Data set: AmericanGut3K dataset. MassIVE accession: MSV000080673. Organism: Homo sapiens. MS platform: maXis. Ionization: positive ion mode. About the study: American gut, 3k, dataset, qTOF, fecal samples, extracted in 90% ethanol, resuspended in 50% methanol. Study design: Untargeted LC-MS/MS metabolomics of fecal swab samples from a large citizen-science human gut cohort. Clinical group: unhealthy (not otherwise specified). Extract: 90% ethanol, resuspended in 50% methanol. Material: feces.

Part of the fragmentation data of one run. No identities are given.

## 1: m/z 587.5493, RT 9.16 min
-----
mz=88.0449 int=51
mz=108.0745 int=41
mz=115.0752 int=51
mz=117.0887 int=342
mz=137.1065 int=44
mz=154.1196 int=46
mz=174.1178 int=54
mz=175.1341 int=236
mz=204.1475 int=129
mz=211.1450 int=52
mz=233.1740 int=98
mz=234.1743 int=51
mz=291.2143 int=90
mz=309.2286 int=47
mz=310.2812 int=49
mz=311.3016 int=43
mz=319.1303 int=51
mz=349.2684 int=41
mz=367.2506 int=54
mz=407.2873 int=54
mz=413.7925 int=44
mz=463.2525 int=44
mz=466.3481 int=41
mz=523.3858 int=49
mz=584.4505 int=159
mz=585.3982 int=182
mz=585.5041 int=83
mz=587.5529 int=1000
-----

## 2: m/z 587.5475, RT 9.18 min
-----
mz=115.0716 int=68
mz=117.0910 int=171
mz=118.1000 int=39
mz=146.1084 int=47
mz=150.1006 int=28
mz=152.0730 int=50
mz=154.1319 int=33
mz=174.1145 int=25
mz=175.1324 int=194
mz=204.1552 int=57
mz=206.0984 int=30
mz=233.1719 int=76
mz=249.1939 int=31
mz=285.9572 int=35
mz=291.2167 int=62
mz=304.1128 int=24
mz=305.2526 int=30
mz=384.2569 int=24
mz=435.3640 int=24
mz=455.9843 int=28
mz=457.0652 int=33
mz=467.4142 int=32
mz=483.3508 int=33
mz=485.3220 int=33
mz=584.4579 int=274
mz=585.3939 int=54
mz=585.4617 int=74
mz=587.5490 int=1000
-----

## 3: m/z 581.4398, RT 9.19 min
-----
mz=579.5351 int=7
mz=581.4396 int=1000
-----

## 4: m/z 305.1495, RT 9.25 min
-----
mz=80.0500 int=636
mz=91.0515 int=727
mz=179.0762 int=727
mz=212.2394 int=969
mz=237.2737 int=757
mz=289.2373 int=484
mz=300.7850 int=908
mz=303.1353 int=969
mz=303.3278 int=1000
-----

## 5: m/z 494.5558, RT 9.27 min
-----
mz=98.9824 int=1000
mz=100.8850 int=82
mz=116.9927 int=51
mz=187.0303 int=48
mz=199.1661 int=57
mz=229.0989 int=54
mz=255.2415 int=71
mz=266.2683 int=48
mz=267.1717 int=210
mz=270.3133 int=85
mz=283.2605 int=45
mz=433.9253 int=51
mz=435.3610 int=116
mz=435.9660 int=45
mz=436.3629 int=62
mz=449.7983 int=54
mz=453.3489 int=57
mz=455.1402 int=62
mz=478.4850 int=91
mz=479.2924 int=85
mz=491.3957 int=51
mz=491.4357 int=45
mz=492.4455 int=88
-----

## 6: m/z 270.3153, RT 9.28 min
-----
mz=97.1012 int=70
mz=139.0725 int=65
mz=148.0816 int=54
mz=154.1332 int=73
mz=216.1085 int=62
mz=228.1555 int=57
mz=232.1769 int=100
mz=270.3114 int=1000
-----

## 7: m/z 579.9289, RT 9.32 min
-----
mz=91.0760 int=315
mz=105.1056 int=216
mz=143.0769 int=297
mz=166.0915 int=612
mz=177.1094 int=243
mz=183.2041 int=405
mz=188.0923 int=261
mz=207.2098 int=288
mz=229.1281 int=207
mz=255.2265 int=496
mz=267.1680 int=378
mz=311.3196 int=261
mz=324.2825 int=351
mz=335.2162 int=288
mz=342.2794 int=288
mz=406.2509 int=243
mz=408.3156 int=207
mz=441.4334 int=225
mz=459.4301 int=225
mz=477.3192 int=297
mz=501.7652 int=225
mz=571.4062 int=1000
mz=571.8837 int=432
mz=571.9255 int=432
mz=576.4290 int=522
mz=577.2589 int=243
mz=577.4454 int=838
mz=579.9273 int=712
-----

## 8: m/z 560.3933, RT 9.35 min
-----
mz=124.0865 int=440
mz=125.0701 int=91
mz=125.0886 int=39
mz=126.0669 int=99
mz=144.0792 int=110
mz=171.1312 int=43
mz=177.1161 int=73
mz=180.1078 int=59
mz=184.1694 int=41
mz=188.0950 int=57
mz=190.1205 int=64
mz=195.1740 int=37
mz=199.1164 int=44
mz=210.1173 int=43
mz=211.2040 int=50
mz=282.2753 int=53
mz=310.3084 int=101
mz=311.3060 int=41
mz=322.2255 int=41
mz=348.2888 int=46
mz=414.2702 int=41
mz=513.3669 int=52
mz=540.4452 int=68
mz=549.8802 int=52
mz=557.3714 int=48
mz=557.5271 int=64
mz=558.4067 int=99
mz=560.3920 int=1000
-----

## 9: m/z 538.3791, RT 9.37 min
-----
mz=90.0585 int=56
mz=101.0687 int=168
mz=109.0968 int=70
mz=113.1291 int=52
mz=127.1434 int=56
mz=133.0857 int=174
mz=155.0975 int=72
mz=186.0968 int=62
mz=210.1125 int=62
mz=221.1355 int=54
mz=236.2393 int=87
mz=243.1542 int=60
mz=255.2411 int=108
mz=280.2609 int=64
mz=281.2974 int=52
mz=282.2790 int=277
mz=283.2851 int=122
mz=296.2926 int=52
mz=300.3217 int=79
mz=320.6999 int=93
mz=373.2193 int=112
mz=479.3262 int=205
mz=508.4153 int=60
mz=527.3839 int=81
mz=535.8835 int=70
mz=536.4310 int=52
mz=536.6003 int=66
mz=538.3756 int=1000
-----

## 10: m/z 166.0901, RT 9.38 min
-----
mz=83.0572 int=136
mz=85.0359 int=45
mz=123.0918 int=61
mz=124.0845 int=1000
mz=125.0756 int=119
mz=147.0672 int=58
mz=150.0633 int=37
-----

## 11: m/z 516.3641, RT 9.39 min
-----
mz=97.0997 int=125
mz=98.9793 int=98
mz=123.0523 int=111
mz=177.1092 int=81
mz=300.2563 int=115
mz=302.9275 int=121
mz=320.1774 int=67
mz=344.9763 int=61
mz=369.2292 int=67
mz=471.2648 int=61
mz=473.2097 int=71
mz=513.3595 int=61
mz=513.5022 int=259
mz=514.4355 int=108
mz=516.3663 int=1000
-----

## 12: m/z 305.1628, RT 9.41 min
-----
mz=80.0494 int=834
mz=91.0541 int=800
mz=173.1065 int=667
mz=261.1797 int=1000
mz=303.1365 int=534
-----

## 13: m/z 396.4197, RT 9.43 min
-----
mz=99.1134 int=74
mz=226.0845 int=108
mz=227.2028 int=81
mz=285.2983 int=81
mz=300.0163 int=57
mz=380.3365 int=57
mz=394.2226 int=61
mz=396.4145 int=1000
-----

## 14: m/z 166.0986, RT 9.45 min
-----
mz=83.0582 int=45
mz=85.0370 int=45
mz=112.0695 int=58
mz=124.0855 int=888
mz=125.0776 int=67
mz=148.0886 int=47
mz=166.0954 int=1000
-----

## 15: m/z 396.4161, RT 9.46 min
-----
mz=98.9794 int=57
mz=144.1340 int=147
mz=145.1390 int=100
mz=158.9620 int=42
mz=285.1256 int=50
mz=285.2194 int=55
mz=291.2084 int=55
mz=351.2841 int=52
mz=353.1173 int=52
mz=394.1675 int=47
mz=394.2109 int=127
mz=394.4048 int=45
mz=396.4204 int=1000
-----

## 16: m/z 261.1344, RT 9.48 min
-----
mz=145.0992 int=683
mz=147.0902 int=634
mz=161.0609 int=1000
mz=182.8825 int=537
mz=188.0726 int=610
mz=192.0956 int=415
mz=206.1134 int=561
-----

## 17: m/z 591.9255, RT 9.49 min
-----
mz=85.0977 int=189
mz=95.0807 int=189
mz=97.1023 int=235
mz=147.0686 int=333
mz=203.0617 int=189
mz=227.2024 int=523
mz=228.2061 int=432
mz=255.2287 int=326
mz=256.2181 int=182
mz=283.2603 int=530
mz=310.3129 int=530
mz=310.3427 int=364
mz=311.3278 int=303
mz=327.2990 int=174
mz=377.2146 int=174
mz=396.2870 int=220
mz=558.7690 int=189
mz=588.4163 int=515
mz=588.5448 int=220
mz=588.5640 int=295
mz=589.3533 int=515
mz=589.3963 int=1000
mz=591.9178 int=394
-----

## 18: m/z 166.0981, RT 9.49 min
-----
mz=97.0753 int=22
mz=123.0732 int=27
mz=124.0852 int=491
mz=125.0772 int=65
mz=136.0981 int=21
mz=147.0938 int=22
mz=148.0842 int=121
mz=149.0659 int=31
mz=150.0497 int=23
mz=166.0954 int=1000
-----

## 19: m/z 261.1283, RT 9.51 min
-----
mz=131.1077 int=45
mz=188.1100 int=48
mz=191.0948 int=130
mz=215.0969 int=56
mz=243.1229 int=51
mz=246.1126 int=76
mz=261.1307 int=1000
-----

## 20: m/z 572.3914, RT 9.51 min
-----
mz=98.0508 int=35
mz=133.0828 int=27
mz=138.0844 int=27
mz=175.1299 int=30
mz=183.2090 int=36
mz=216.0035 int=33
mz=227.1993 int=93
mz=256.2357 int=35
mz=283.2708 int=32
mz=317.2744 int=42
mz=342.9649 int=38
mz=449.4635 int=26
mz=451.3123 int=35
mz=493.0590 int=38
mz=495.2561 int=62
mz=501.4288 int=26
mz=527.0517 int=27
mz=569.3101 int=80
mz=569.3848 int=33
mz=569.4727 int=47
mz=569.9107 int=35
mz=570.3117 int=36
mz=570.3710 int=35
mz=570.4204 int=129
mz=570.4774 int=55
mz=570.5062 int=61
mz=572.3943 int=1000
-----

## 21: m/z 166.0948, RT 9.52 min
-----
mz=83.0587 int=102
mz=124.0647 int=41
mz=124.0859 int=1000
mz=125.0737 int=102
mz=126.0729 int=26
mz=135.0600 int=42
mz=148.0855 int=150
mz=149.0615 int=28
mz=149.0951 int=27
mz=150.0674 int=28
mz=166.0963 int=991
-----

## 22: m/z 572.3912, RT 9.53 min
-----
mz=104.1117 int=48
mz=123.1110 int=29
mz=133.0883 int=25
mz=140.0677 int=29
mz=179.1757 int=21
mz=183.1731 int=54
mz=206.1141 int=23
mz=227.1988 int=71
mz=255.1945 int=23
mz=263.2562 int=22
mz=281.2474 int=28
mz=283.2538 int=34
mz=340.7973 int=23
mz=352.8183 int=21
mz=376.4120 int=22
mz=503.3269 int=24
mz=517.4188 int=31
mz=543.7218 int=24
mz=551.0502 int=19
mz=569.5710 int=25
mz=569.9059 int=72
mz=570.4043 int=141
mz=570.4602 int=23
mz=572.3899 int=1000
-----

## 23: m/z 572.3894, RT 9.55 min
-----
mz=95.0841 int=102
mz=137.0713 int=62
mz=139.0843 int=66
mz=175.1278 int=38
mz=190.0377 int=51
mz=190.1657 int=40
mz=219.2173 int=36
mz=227.1971 int=192
mz=283.2623 int=106
mz=285.2331 int=40
mz=313.3259 int=34
mz=406.3292 int=36
mz=501.0121 int=40
mz=527.3510 int=45
mz=552.4995 int=91
mz=569.2625 int=36
mz=569.5461 int=45
mz=569.9205 int=51
mz=570.3217 int=36
mz=570.4283 int=36
mz=570.7067 int=57
mz=572.3926 int=1000
-----

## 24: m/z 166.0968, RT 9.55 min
-----
mz=81.0476 int=42
mz=84.0419 int=34
mz=84.0788 int=29
mz=123.0859 int=23
mz=124.0844 int=1000
mz=125.0854 int=142
mz=138.0676 int=40
mz=148.0857 int=50
mz=166.0945 int=689
-----

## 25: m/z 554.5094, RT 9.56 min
-----
mz=124.0832 int=118
mz=163.1482 int=45
mz=180.1725 int=42
mz=203.1249 int=50
mz=207.1459 int=52
mz=221.0204 int=42
mz=236.2327 int=44
mz=247.2416 int=47
mz=253.2634 int=55
mz=264.2652 int=791
mz=265.2687 int=139
mz=282.2767 int=113
mz=312.2515 int=98
mz=330.2556 int=71
mz=452.4031 int=47
mz=506.4873 int=142
mz=518.4161 int=48
mz=518.4488 int=55
mz=518.4938 int=292
mz=519.4993 int=55
mz=536.4384 int=86
mz=536.4996 int=1000
mz=537.5045 int=98
mz=538.5157 int=63
mz=550.8431 int=45
mz=551.3855 int=111
mz=551.9119 int=65
mz=552.3585 int=44
-----

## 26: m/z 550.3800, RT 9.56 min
-----
mz=113.0658 int=67
mz=148.1180 int=70
mz=166.0968 int=97
mz=190.0195 int=57
mz=193.0730 int=91
mz=216.9154 int=60
mz=219.1465 int=107
mz=227.1941 int=107
mz=255.2189 int=57
mz=264.2695 int=527
mz=282.2572 int=77
mz=283.2753 int=74
mz=294.1869 int=67
mz=312.2435 int=81
mz=353.8099 int=101
mz=385.2766 int=77
mz=429.2899 int=70
mz=479.3110 int=138
mz=480.2945 int=67
mz=480.3377 int=94
mz=511.3184 int=67
mz=530.4879 int=60
mz=536.5113 int=205
mz=547.3047 int=57
mz=547.4020 int=114
mz=548.3848 int=181
mz=548.5085 int=64
mz=550.3763 int=1000
-----

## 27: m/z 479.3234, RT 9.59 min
-----
mz=98.9824 int=1000
mz=116.1058 int=81
mz=116.9935 int=75
mz=124.9351 int=144
mz=142.9485 int=91
mz=167.0715 int=81
mz=229.2374 int=60
mz=254.0472 int=81
mz=256.2617 int=50
mz=267.1714 int=97
mz=268.1824 int=66
mz=311.1320 int=56
mz=312.3124 int=50
mz=318.3374 int=63
mz=325.1480 int=63
mz=354.3876 int=97
mz=435.3699 int=151
mz=476.2045 int=60
mz=476.7849 int=75
mz=477.3184 int=107
mz=479.3196 int=803
-----

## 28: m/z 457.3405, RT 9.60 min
-----
mz=139.1119 int=77
mz=199.1235 int=111
mz=251.1647 int=54
mz=286.9674 int=67
mz=338.7459 int=161
mz=345.2535 int=97
mz=352.7928 int=70
mz=418.9876 int=60
mz=454.4441 int=74
mz=455.2495 int=128
mz=455.3416 int=201
mz=457.3355 int=1000
-----

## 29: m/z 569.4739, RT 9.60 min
-----
mz=83.0832 int=32
mz=133.0836 int=28
mz=140.0701 int=32
mz=172.9729 int=32
mz=300.0789 int=36
mz=311.3136 int=34
mz=312.2938 int=27
mz=326.2743 int=31
mz=329.1663 int=29
mz=342.3868 int=33
mz=369.2226 int=36
mz=401.3601 int=41
mz=435.4085 int=28
mz=437.2390 int=29
mz=549.4281 int=37
mz=552.5366 int=100
mz=553.5447 int=28
mz=565.5684 int=29
mz=566.3889 int=29
mz=566.4694 int=28
mz=566.5544 int=98
mz=566.5858 int=69
mz=567.0756 int=27
mz=567.2710 int=38
mz=567.4489 int=64
mz=567.5545 int=40
mz=567.8688 int=29
mz=569.4761 int=1000
-----

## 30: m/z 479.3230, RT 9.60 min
-----
mz=87.0409 int=89
mz=98.9818 int=525
mz=123.0077 int=77
mz=124.9356 int=59
mz=165.0888 int=74
mz=167.0647 int=83
mz=227.1997 int=71
mz=228.2254 int=62
mz=256.2579 int=50
mz=257.2668 int=56
mz=257.2839 int=71
mz=268.1678 int=68
mz=283.2528 int=77
mz=285.3077 int=68
mz=298.0123 int=53
mz=301.1562 int=71
mz=311.1296 int=199
mz=359.2170 int=53
mz=365.1821 int=77
mz=435.3528 int=142
mz=436.3847 int=101
mz=441.2639 int=56
mz=477.3029 int=83
mz=479.3266 int=1000
-----

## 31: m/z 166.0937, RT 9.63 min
-----
mz=84.0415 int=58
mz=123.0900 int=25
mz=124.0853 int=558
mz=125.0710 int=25
mz=148.0848 int=84
mz=150.0968 int=18
mz=166.0966 int=1000
-----

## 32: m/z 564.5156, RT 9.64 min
-----
mz=89.0580 int=851
mz=90.0594 int=104
mz=115.0467 int=144
mz=117.0893 int=104
mz=133.0867 int=129
mz=135.1068 int=109
mz=138.1014 int=129
mz=221.1397 int=109
mz=227.1989 int=109
mz=239.1496 int=164
mz=281.2870 int=114
mz=282.2757 int=313
mz=299.3014 int=109
mz=310.3081 int=418
mz=311.3138 int=313
mz=347.3017 int=124
mz=367.3756 int=144
mz=459.2976 int=109
mz=481.1563 int=104
mz=515.3076 int=109
mz=531.4991 int=124
mz=547.4919 int=1000
mz=548.4881 int=299
mz=561.3212 int=428
mz=561.8469 int=119
mz=562.3304 int=388
mz=562.4141 int=194
mz=564.5134 int=239
-----

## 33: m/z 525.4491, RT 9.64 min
-----
mz=228.2019 int=25
mz=236.2362 int=34
mz=244.1709 int=41
mz=250.2522 int=46
mz=252.2623 int=24
mz=255.2439 int=43
mz=265.2684 int=52
mz=270.3162 int=25
mz=279.2906 int=38
mz=284.2936 int=28
mz=315.0624 int=27
mz=358.9492 int=34
mz=359.0090 int=24
mz=374.0099 int=35
mz=476.4745 int=29
mz=484.3796 int=29
mz=506.4931 int=34
mz=507.4976 int=43
mz=509.4038 int=25
mz=522.6005 int=248
mz=523.2639 int=29
mz=523.4224 int=45
mz=523.5994 int=116
mz=525.4508 int=1000
-----

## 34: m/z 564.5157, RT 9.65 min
-----
mz=89.0576 int=722
mz=99.1143 int=217
mz=130.0585 int=304
mz=132.9780 int=174
mz=133.0817 int=191
mz=157.9919 int=226
mz=199.1710 int=226
mz=227.1952 int=191
mz=239.1471 int=417
mz=281.3015 int=200
mz=282.2773 int=261
mz=300.2863 int=156
mz=310.3110 int=1000
mz=329.1925 int=200
mz=479.3075 int=304
mz=547.4937 int=730
mz=548.4963 int=304
mz=549.5149 int=200
mz=560.3715 int=139
mz=561.1951 int=148
mz=561.3558 int=278
mz=561.4131 int=296
mz=562.3203 int=217
mz=562.3533 int=313
mz=562.3909 int=148
mz=562.4856 int=200
-----

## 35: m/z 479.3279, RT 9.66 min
-----
mz=98.9830 int=444
mz=242.2808 int=80
mz=267.1692 int=47
mz=269.1685 int=90
mz=297.2016 int=60
mz=302.0550 int=67
mz=312.1353 int=40
mz=338.3310 int=55
mz=431.3539 int=40
mz=477.2310 int=62
mz=479.3286 int=1000
-----

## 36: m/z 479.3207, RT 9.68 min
-----
mz=98.9836 int=540
mz=124.9365 int=123
mz=133.0775 int=54
mz=212.1382 int=47
mz=267.1767 int=52
mz=311.1270 int=99
mz=312.1448 int=56
mz=343.8148 int=34
mz=419.2323 int=34
mz=435.3556 int=196
mz=459.2932 int=39
mz=477.3821 int=34
mz=479.3212 int=1000
-----

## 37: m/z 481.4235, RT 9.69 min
-----
mz=98.9859 int=90
mz=124.9384 int=67
mz=268.1756 int=76
mz=274.7616 int=46
mz=284.2719 int=57
mz=287.0809 int=63
mz=308.1628 int=69
mz=311.1364 int=69
mz=314.2721 int=36
mz=329.1366 int=63
mz=329.2801 int=38
mz=384.3214 int=71
mz=442.9579 int=31
mz=465.3808 int=54
mz=479.2282 int=69
mz=479.3240 int=990
mz=481.4225 int=1000
-----

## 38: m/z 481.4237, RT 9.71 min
-----
mz=89.0638 int=36
mz=98.9826 int=136
mz=124.9341 int=74
mz=158.1248 int=30
mz=189.0329 int=40
mz=227.1949 int=23
mz=229.2709 int=24
mz=284.1653 int=25
mz=311.1330 int=36
mz=312.1443 int=24
mz=313.1239 int=28
mz=315.1962 int=76
mz=342.1934 int=39
mz=372.9760 int=43
mz=401.9969 int=20
mz=428.2693 int=42
mz=435.4588 int=26
mz=436.3600 int=23
mz=451.8125 int=29
mz=478.3741 int=26
mz=479.2259 int=20
mz=479.3196 int=975
mz=479.5013 int=25
mz=481.4221 int=1000
-----

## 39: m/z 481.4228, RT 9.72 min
-----
mz=98.9826 int=143
mz=124.9355 int=84
mz=126.9179 int=40
mz=139.0682 int=33
mz=148.9332 int=47
mz=156.9584 int=37
mz=190.8978 int=40
mz=251.1072 int=44
mz=267.1950 int=56
mz=268.1749 int=59
mz=273.1782 int=49
mz=311.1377 int=118
mz=317.1056 int=71
mz=462.3033 int=42
mz=465.3037 int=38
mz=478.5396 int=28
mz=479.3218 int=1000
mz=479.4034 int=31
mz=481.4232 int=441
-----

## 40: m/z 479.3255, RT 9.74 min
-----
mz=95.0150 int=33
mz=98.9820 int=397
mz=116.9748 int=29
mz=124.9327 int=31
mz=137.0053 int=23
mz=142.9463 int=67
mz=269.1633 int=48
mz=302.2516 int=30
mz=354.1747 int=30
mz=417.2905 int=30
mz=419.2444 int=29
mz=435.3456 int=22
mz=476.3083 int=41
mz=477.3372 int=33
mz=477.5137 int=25
mz=479.3226 int=1000
-----

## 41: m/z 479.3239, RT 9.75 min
-----
mz=85.1006 int=24
mz=98.9636 int=32
mz=98.9842 int=362
mz=124.9351 int=55
mz=140.9740 int=36
mz=154.9967 int=33
mz=194.1580 int=21
mz=199.0721 int=24
mz=239.1510 int=32
mz=267.1719 int=86
mz=294.3080 int=32
mz=308.2128 int=32
mz=311.1382 int=77
mz=365.1728 int=27
mz=433.0586 int=38
mz=435.3712 int=50
mz=438.0906 int=26
mz=461.3821 int=26
mz=477.4122 int=36
mz=479.3228 int=1000
-----

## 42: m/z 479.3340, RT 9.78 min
-----
mz=98.9827 int=1000
mz=110.1019 int=146
mz=124.9343 int=275
mz=140.9723 int=124
mz=142.9457 int=118
mz=186.9100 int=135
mz=217.1142 int=95
mz=227.1982 int=124
mz=268.1389 int=118
mz=281.8977 int=112
mz=289.0855 int=135
mz=311.1288 int=185
mz=408.9744 int=90
mz=421.1793 int=129
mz=435.3486 int=270
mz=436.3584 int=124
mz=461.5161 int=168
mz=477.2912 int=129
mz=477.4329 int=112
-----

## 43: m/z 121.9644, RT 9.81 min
-----
mz=121.9461 int=409
mz=121.9633 int=500
mz=122.0684 int=621
mz=122.0978 int=1000
-----

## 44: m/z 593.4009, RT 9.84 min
-----
mz=87.0401 int=92
mz=95.0798 int=89
mz=135.1139 int=63
mz=136.1298 int=60
mz=259.0106 int=66
mz=283.2713 int=82
mz=311.2908 int=316
mz=348.2611 int=66
mz=423.0303 int=63
mz=463.7505 int=89
mz=499.3644 int=57
mz=525.4197 int=54
mz=576.4467 int=63
mz=590.3394 int=51
mz=590.4269 int=165
mz=590.5002 int=139
mz=590.5654 int=73
mz=590.9308 int=89
mz=591.3901 int=361
mz=591.4620 int=101
mz=591.5150 int=127
mz=593.3986 int=1000
-----

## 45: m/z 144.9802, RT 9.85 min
-----
mz=85.0360 int=39
mz=104.0472 int=76
mz=118.9424 int=22
mz=121.9644 int=1000
mz=123.9578 int=26
mz=128.1096 int=22
mz=131.9582 int=157
mz=144.9791 int=425
-----

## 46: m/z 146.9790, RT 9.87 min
-----
mz=80.9466 int=49
mz=121.9591 int=49
mz=122.0537 int=54
mz=122.9561 int=60
mz=123.9622 int=1000
mz=124.9561 int=46
mz=129.0262 int=179
mz=131.9587 int=76
mz=133.9589 int=228
mz=146.9762 int=79
-----

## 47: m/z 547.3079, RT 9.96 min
-----
mz=175.1089 int=100
mz=226.9388 int=80
mz=264.2380 int=93
mz=264.2724 int=150
mz=292.2978 int=67
mz=311.1330 int=123
mz=467.1420 int=57
mz=476.0402 int=60
mz=479.2494 int=60
mz=479.3231 int=1000
mz=480.3481 int=103
mz=481.3206 int=53
mz=497.3372 int=57
mz=544.3493 int=57
mz=544.3949 int=180
mz=545.3995 int=250
mz=545.7562 int=80
mz=547.3087 int=503
-----

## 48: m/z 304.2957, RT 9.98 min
-----
mz=80.0485 int=57
mz=91.0540 int=66
mz=140.9729 int=47
mz=155.9636 int=64
mz=168.0415 int=73
mz=168.0836 int=78
mz=190.0153 int=128
mz=212.2309 int=57
mz=213.2393 int=50
mz=217.1273 int=57
mz=250.1729 int=62
mz=258.9832 int=59
mz=265.1228 int=43
mz=304.2971 int=1000
-----

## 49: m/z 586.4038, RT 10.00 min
-----
mz=112.0495 int=84
mz=123.1148 int=68
mz=169.1309 int=81
mz=191.1007 int=94
mz=216.9245 int=139
mz=217.1249 int=65
mz=236.9947 int=71
mz=283.2598 int=61
mz=287.2369 int=106
mz=306.8208 int=65
mz=325.2062 int=71
mz=330.0481 int=65
mz=349.1912 int=100
mz=352.8866 int=65
mz=422.9354 int=61
mz=506.9882 int=110
mz=515.3471 int=74
mz=523.3676 int=77
mz=534.3503 int=110
mz=542.9615 int=65
mz=577.2537 int=68
mz=583.3987 int=145
mz=583.4422 int=171
mz=583.8881 int=84
mz=584.3309 int=81
mz=584.3727 int=132
mz=584.4412 int=97
mz=586.4124 int=1000
-----

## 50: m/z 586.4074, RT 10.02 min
-----
mz=85.0261 int=84
mz=153.0685 int=88
mz=166.1309 int=135
mz=196.0665 int=68
mz=249.1626 int=68
mz=250.9981 int=71
mz=254.0419 int=78
mz=257.2368 int=88
mz=264.2625 int=64
mz=282.2848 int=64
mz=299.9706 int=74
mz=312.8835 int=78
mz=416.7599 int=54
mz=448.2784 int=105
mz=475.9908 int=78
mz=480.3209 int=152
mz=551.9691 int=115
mz=566.5435 int=71
mz=567.4460 int=88
mz=583.3255 int=88
mz=583.4010 int=139
mz=584.4481 int=108
mz=584.8363 int=78
mz=586.4108 int=1000
-----

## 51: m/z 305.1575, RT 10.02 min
-----
mz=80.0472 int=63
mz=87.9800 int=37
mz=90.9752 int=46
mz=91.0531 int=46
mz=104.0055 int=37
mz=127.1254 int=37
mz=167.9006 int=33
mz=178.0898 int=39
mz=212.2397 int=76
mz=258.0034 int=59
mz=263.1017 int=30
mz=303.1357 int=83
mz=305.1556 int=1000
-----
